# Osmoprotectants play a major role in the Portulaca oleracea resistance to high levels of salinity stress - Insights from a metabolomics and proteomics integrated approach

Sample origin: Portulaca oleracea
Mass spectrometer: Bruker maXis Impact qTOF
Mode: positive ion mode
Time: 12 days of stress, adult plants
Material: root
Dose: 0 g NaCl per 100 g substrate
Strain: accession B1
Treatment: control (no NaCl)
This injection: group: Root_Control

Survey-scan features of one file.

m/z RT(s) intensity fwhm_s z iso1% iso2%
809.6 1093 9.9e2 27 - - -
482.4 1093 8.5e2 9 - - -
297.2 1094 1.1e3 10 - - -
378.9 1094 1.0e3 22 - - -
430.9 1094 9.3e2 7 - - -
523.9 1094 8.6e2 10 - - -
531.9 1095 1.2e3 3 - - -
587.4 1095 1.0e3 17 - - -
315.2 1095 9.0e2 2 - - -
397.4 1096 1.4e3 2 - - -
301.1 1096 1.3e3 3 - - -
356.9 1096 1.1e3 32 - - -
299.2 1096 8.5e2 9 - - -
362.9 1098 1.3e3 10 - - -
397.4 1098 1.0e3 8 - - -
441.3 1098 9.7e2 10 - - -
379.0 1098 9.6e2 16 - - -
424.9 1098 9.4e2 16 - - -
531.8 1100 8.5e2 11 - - -
923.0 1100 1.1e3 36 - - -
486.3 1100 9.1e2 8 - - -
294.9 1101 1.6e3 7 - - -
388.2 1101 8.8e2 7 - - -
327.2 1102 1.6e3 3 - - -
300.9 1103 1.7e3 14 - - -
509.8 1103 1.0e3 8 - - -
388.3 1103 8.8e2 7 - - -
323.1 1104 1.8e3 4 - - -
453.8 1104 1.0e3 35 - - -
368.9 1104 9.6e2 18 - - -
623.0 1104 8.4e2 16 - - -
327.2 1105 1.7e3 8 - - -
294.9 1108 1.7e3 5 - - -
323.1 1109 1.8e3 3 - - -
307.2 1109 1.8e3 12 - - -
306.9 1110 2.0e3 31 - - -
430.2 1110 1.1e3 125 - - -
294.9 1111 1.5e3 5 - - -
316.9 1111 1.1e3 40 - - -
368.9 1112 8.2e2 4 - - -
323.1 1113 1.7e3 6 - - -
441.3 1113 8.3e2 4 - - -
382.8 1113 8.3e2 14 - - -
327.2 1114 1.8e3 9 - - -
509.8 1114 9.0e2 10 - - -
442.8 1115 8.3e2 12 - - -
426.8 1115 8.3e2 4 - - -
368.9 1116 1.1e3 11 - - -
315.2 1118 8.7e2 6 - - -
300.9 1119 1.4e3 14 - - -
404.8 1122 9.2e2 25 - - -
327.2 1123 1.8e3 4 - - -
323.1 1124 2.3e3 3 - - -
426.8 1125 8.8e2 9 - - -
371.3 1125 1.9e3 4 1 31 -
327.2 1126 1.6e3 4 - - -
323.0 1127 1.4e3 5 - - -
371.3 1128 1.9e3 6 - - -
477.8 1129 9.9e2 6 - - -
310.9 1129 8.4e2 7 - - -
293.2 1129 1.6e3 18 - - -
301.1 1131 1.7e3 9 - - -
323.1 1131 1.7e3 4 - - -
327.2 1132 1.8e3 5 - - -
489.8 1132 1.4e3 49 - - -
430.9 1132 9.4e2 17 - - -
362.9 1132 9.0e2 24 - - -
323.1 1133 2.1e3 6 - - -
371.3 1134 1.9e3 2 - - -
297.9 1134 1.2e3 27 - - -
393.3 1134 8.2e2 8 - - -
306.1 1135 9.4e2 26 - - -
371.3 1137 2.0e3 4 - - -
299.2 1138 8.4e2 6 - - -
548.4 1139 1.1e3 11 - - -
371.3 1140 2.0e3 6 - - -
327.2 1140 2.0e3 16 - - -
301.1 1140 1.6e3 9 - - -
495.8 1141 1.1e3 41 - - -
307.2 1141 1.6e3 10 - - -
297.2 1142 1.2e3 5 - - -
322.9 1142 1.0e3 8 - - -
323.1 1143 1.4e3 6 - - -
353.3 1146 1.0e3 24 - - -
453.8 1147 8.2e2 4 - - -
492.8 1148 1.0e3 34 - - -
371.3 1149 2.0e3 6 - - -
310.9 1149 1.2e3 10 - - -
441.3 1149 8.1e2 5 - - -
323.1 1149 1.9e3 7 - - -
523.9 1149 1.2e3 58 - - -
301.1 1150 1.9e3 7 - - -
509.8 1151 1.1e3 42 - - -
506.8 1152 1.0e3 20 - - -
372.3 1153 9.4e2 9 - - -
307.2 1154 1.8e3 15 - - -
301.1 1156 2.1e3 8 - - -
306.1 1156 1.0e3 7 - - -
495.8 1157 1.1e3 22 - - -
327.2 1157 1.8e3 13 - - -
586.4 1158 9.4e2 23 - - -
430.9 1160 8.8e2 9 - - -
310.9 1161 1.3e3 10 - - -
301.1 1161 1.7e3 4 - - -
306.1 1161 1.2e3 11 - - -
323.1 1162 2.0e3 12 - - -
622.0 1165 2.3e3 30 - - -
307.2 1165 2.3e3 12 - - -
468.4 1165 1.0e3 14 - - -
323.1 1166 2.1e3 2 - - -
344.2 1166 1.3e3 98 - - -
371.3 1167 2.2e3 5 - - -
471.8 1167 2.0e3 3 - - -
453.8 1167 2.0e3 3 - - -
489.8 1167 1.8e3 5 - - -
315.2 1167 1.0e3 38 - - -
509.8 1168 8.3e2 2 - - -
372.3 1168 1.1e3 7 - - -
293.2 1169 1.0e3 7 - - -
307.2 1170 2.1e3 9 - - -
301.1 1170 1.8e3 8 - - -
353.3 1170 1.3e3 26 - - -
495.8 1171 8.2e2 10 - - -
297.9 1172 1.4e3 35 - - -
371.3 1172 2.4e3 6 - - -
323.1 1172 2.3e3 8 - - -
327.2 1172 2.1e3 7 - - -
419.3 1174 8.8e2 11 - - -
350.9 1174 8.5e2 5 - - -
322.9 1176 8.8e2 25 - - -
422.3 1176 8.7e2 4 - - -
307.2 1177 1.8e3 3 - - -
299.9 1178 9.3e2 15 - - -
301.1 1179 1.8e3 7 - - -
723.0 1179 9.3e2 7 - - -
368.9 1179 8.4e2 10 - - -
809.6 1180 8.2e2 6 - - -
327.2 1180 1.9e3 5 - - -
315.2 1180 1.1e3 20 - - -
509.8 1181 1.0e3 11 - - -
490.9 1182 1.0e3 15 - - -
359.3 1182 8.9e2 24 - - -
307.2 1183 2.0e3 5 - - -
293.2 1183 1.5e3 18 - - -
751.5 1183 8.3e2 4 - - -
492.8 1184 9.1e2 26 - - -
301.1 1184 2.0e3 3 - - -
923.0 1185 9.2e2 26 - - -
339.3 1187 1.1e3 9 - - -
430.9 1187 8.9e2 8 - - -
397.3 1187 8.2e2 14 - - -
438.4 1187 1.1e3 34 - - -
477.8 1187 9.2e2 3 - - -
308.2 1188 8.2e2 4 - - -
301.1 1190 2.1e3 6 - - -
406.3 1191 9.8e2 12 - - -
371.3 1192 2.4e3 6 - - -
307.2 1193 2.1e3 11 - - -
339.3 1193 9.5e2 4 - - -
509.8 1194 8.1e2 7 - - -
548.4 1194 9.0e2 12 - - -
301.1 1195 2.1e3 7 - - -
664.5 1195 1.1e3 6 - - -
307.2 1196 2.2e3 8 - - -
300.2 1196 9.1e2 7 - - -
306.1 1196 8.3e2 19 - - -
323.1 1197 2.0e3 3 - - -
378.9 1197 9.2e2 3 - - -
897.1 1198 8.6e2 3 - - -
371.3 1199 2.3e3 2 - - -
359.3 1200 9.5e2 8 - - -
867.6 1200 8.9e2 3 - - -
323.1 1201 2.0e3 3 - - -
371.3 1201 2.1e3 3 - - -
377.3 1202 1.0e3 4 - - -
301.1 1202 1.9e3 3 - - -
307.2 1203 2.0e3 4 - - -
378.9 1204 1.0e3 6 - - -
